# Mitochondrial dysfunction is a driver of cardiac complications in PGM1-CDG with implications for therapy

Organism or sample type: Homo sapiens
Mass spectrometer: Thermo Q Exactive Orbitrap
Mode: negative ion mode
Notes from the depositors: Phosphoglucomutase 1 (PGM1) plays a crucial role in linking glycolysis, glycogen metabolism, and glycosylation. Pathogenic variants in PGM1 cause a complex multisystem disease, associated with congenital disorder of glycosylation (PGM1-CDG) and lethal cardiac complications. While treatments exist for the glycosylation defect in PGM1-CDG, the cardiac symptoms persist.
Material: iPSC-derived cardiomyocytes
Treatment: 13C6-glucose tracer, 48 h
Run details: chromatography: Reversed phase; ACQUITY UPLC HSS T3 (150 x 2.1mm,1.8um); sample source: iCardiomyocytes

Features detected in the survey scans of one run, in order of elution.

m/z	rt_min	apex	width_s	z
500.278	31.64	5.1e5	47	-
115.921	31.66	1.6e7	10	-
471.380	31.68	5.2e5	18	1
75.009	31.69	1.4e6	39	-
459.380	31.71	9.5e5	14	1
711.306	31.72	1.7e6	9	1
413.290	31.72	1.5e6	9	1
77.260	31.72	1.1e6	9	-
77.259	31.72	6.8e5	9	-
671.267	31.72	5.6e5	13	1
681.296	31.73	7.7e5	10	1
419.283	31.75	4.8e5	166	-
447.134	31.76	5.3e5	14	1
447.344	31.77	5.6e5	14	1
346.286	31.79	1.1e6	21	-
279.244	31.79	1.1e6	16	1
267.233	31.80	6.3e5	14	-
254.371	31.81	5.1e6	5	-
406.307	31.81	2.6e6	195	-
239.059	31.81	6.4e5	10	-
354.264	31.82	5.7e5	10	1
419.319	31.82	5.2e5	174	-
355.296	31.83	4.7e6	12	1
130.944	31.85	8.5e6	8	-
158.119	31.87	7.0e6	62	-
381.348	31.87	1.6e6	11	1
441.370	31.87	1.3e6	14	1
487.375	31.87	1.0e6	15	1
96.009	31.88	1.0e6	227	-
314.269	31.90	5.6e5	11	-
115.921	31.90	1.6e7	3	-
130.944	31.90	9.8e6	6	1
329.248	31.91	8.4e5	12	1
115.921	31.94	1.7e7	3	-
486.391	31.94	1.1e6	9	1
346.286	31.94	1.0e6	6	-
455.422	31.94	6.8e5	16	1
426.370	31.94	5.5e5	9	-
332.270	31.95	1.5e6	171	-
583.353	31.96	1.2e6	161	-
286.427	31.97	4.5e6	11	-
393.348	31.98	3.6e6	10	-
457.401	31.98	2.4e6	19	-
285.421	32.00	1.4e6	10	-
453.370	32.00	1.4e6	16	1
393.285	32.00	9.4e5	177	-
287.430	32.00	7.4e5	10	-
331.267	32.01	8.5e6	69	-
158.119	32.01	7.8e6	64	1
392.291	32.01	5.4e6	179	-
439.318	32.01	2.3e6	10	1
394.352	32.01	8.3e5	10	-
346.286	32.02	1.1e6	5	-
427.354	32.02	4.8e5	17	1
87.009	32.03	2.4e6	54	-
108.996	32.03	2.0e6	209	-
536.444	32.04	5.0e5	10	1
473.360	32.05	6.9e5	14	-
337.322	32.06	5.1e6	10	1
397.343	32.06	8.5e5	13	1
172.966	32.06	4.9e5	212	-
393.294	32.07	4.9e5	32	-
257.239	32.08	1.5e6	3	-
587.508	32.11	4.3e6	12	1
601.524	32.11	1.3e6	12	1
443.385	32.11	9.0e5	40	1
511.474	32.12	1.6e6	6	1
315.253	32.12	5.7e5	11	-
337.235	32.13	1.3e6	11	-
701.593	32.14	7.2e5	13	-
255.226	32.15	7.5e5	12	1
346.286	32.16	9.1e5	9	-
115.921	32.16	1.7e7	4	-
523.376	32.16	1.7e6	20	1
499.331	32.16	9.3e5	16	1
526.459	32.16	8.0e5	12	1
558.402	32.17	5.1e5	14	1
539.370	32.19	6.7e5	21	1
87.045	32.20	1.7e7	3	-
425.338	32.20	9.1e5	16	1
532.386	32.22	1.3e6	16	1
257.239	32.22	1.1e6	6	-
255.240	32.22	5.8e5	6	-
326.269	32.23	8.9e5	10	1
254.371	32.33	3.5e6	2	-
432.385	32.34	1.1e6	15	-
346.286	32.34	9.4e5	13	-
254.371	32.37	3.4e6	3	-
417.333	32.37	7.7e5	14	1
75.009	32.37	7.3e5	6	-
339.301	32.38	9.3e5	45	-
455.385	32.40	4.2e6	20	1
888.556	32.40	6.2e5	34	-
531.475	32.43	7.0e5	16	1
536.444	32.44	6.6e5	10	1
469.438	32.44	6.2e5	9	1
281.248	32.45	1.5e7	13	1
130.944	32.45	1.1e7	59	-
457.401	32.45	1.0e7	17	1
299.270	32.45	8.4e5	17	1
325.322	32.45	6.8e5	17	-
613.523	32.45	4.8e5	12	1
114.092	32.46	1.6e6	196	-
112.002	32.46	9.9e5	316	-
75.009	32.46	8.2e5	4	-
433.356	32.46	8.1e5	16	1
473.396	32.46	5.8e5	16	1
469.401	32.48	2.1e6	12	1
341.316	32.49	1.5e6	13	1
401.338	32.50	2.2e6	13	1
885.546	32.50	6.8e5	32	-
378.337	32.52	1.4e6	16	1
365.246	32.52	8.9e5	8	1
438.359	32.53	4.2e6	16	1
389.290	32.54	1.4e7	10	1
367.243	32.54	1.7e6	119	-
455.422	32.55	1.3e6	13	1
534.464	32.55	1.1e6	11	1
353.316	32.56	5.1e6	10	1
506.379	32.56	1.4e6	175	-
75.009	32.56	7.0e5	6	-
454.354	32.58	8.4e5	15	1
329.199	32.59	6.3e5	11	1
415.306	32.60	1.5e6	10	1
394.332	32.60	8.6e5	10	1
346.285	32.61	1.2e6	13	-
463.328	32.66	1.2e6	179	-
492.406	32.66	9.8e5	12	1
487.375	32.67	8.2e5	20	1
553.386	32.68	2.3e6	18	1
513.347	32.68	1.7e6	19	1
539.371	32.68	5.1e5	17	1
537.391	32.69	4.2e6	18	1
431.341	32.70	9.0e5	13	1
395.364	32.71	5.3e6	10	1
87.045	32.73	1.6e7	2	-
115.921	32.78	1.6e7	3	-
269.248	32.81	1.6e6	27	-
87.045	32.83	1.7e7	5	-
424.390	32.84	7.7e5	19	1
335.270	32.86	9.4e5	20	1
279.244	32.86	8.9e5	30	1
457.364	32.87	7.5e5	21	1
466.438	32.88	5.2e5	12	1
87.045	32.89	1.7e7	6	-
115.921	32.90	1.6e7	7	-
469.365	32.91	6.2e5	35	-
87.045	32.96	1.6e7	2	-
883.530	32.98	1.3e6	25	1
87.045	33.01	1.7e7	3	-
526.459	33.02	1.4e6	26	1
331.266	33.03	8.5e6	61	-
115.921	33.04	1.6e7	6	-
469.438	33.05	1.4e6	9	1
87.045	33.06	1.6e7	6	-
471.380	33.10	7.4e5	10	1
411.359	33.10	5.3e5	12	-
75.009	33.14	9.2e5	40	-
115.921	33.17	1.4e7	5	-
87.045	33.24	1.7e7	5	-
115.921	33.26	1.6e7	10	-
87.045	33.26	1.6e7	3	-
345.282	33.26	6.9e6	168	-
123.012	33.26	1.1e6	195	-
705.552	33.26	8.0e5	126	-
468.454	33.27	1.1e6	32	-
75.009	33.29	8.6e5	6	-
429.370	33.31	1.5e6	21	1
505.375	33.31	5.3e6	188	-
528.475	33.31	3.3e6	26	1
369.348	33.31	5.0e5	23	-
492.406	33.35	9.1e5	13	1
87.045	33.37	1.7e7	12	-
75.009	33.37	9.7e5	5	-
405.304	33.39	1.2e7	198	-
130.944	33.39	9.2e6	9	-
445.354	33.39	1.8e6	151	-
112.052	33.39	1.5e6	425	-
87.045	33.40	1.6e7	2	-
697.438	33.42	6.2e5	159	-
346.286	33.44	1.3e6	57	-
509.433	33.44	5.6e5	23	1
452.386	33.45	3.6e6	12	1
392.364	33.46	2.4e6	11	1
75.009	33.49	7.8e5	5	-
87.045	33.50	1.7e7	5	-
331.267	33.51	8.2e6	39	-
75.009	33.55	9.3e5	5	-
115.921	33.58	1.5e7	7	-
214.071	33.61	2.5e6	365	-
564.475	33.67	6.1e5	38	-
615.539	33.69	1.1e6	10	1
87.045	33.71	1.6e7	3	-
285.271	33.71	6.4e5	13	-
365.267	33.71	5.9e5	20	1
130.944	33.72	1.0e7	5	-
115.921	33.73	1.7e7	12	-
87.045	33.73	1.7e7	6	-
210.150	33.73	4.8e6	34	-
346.286	33.76	1.1e6	30	-
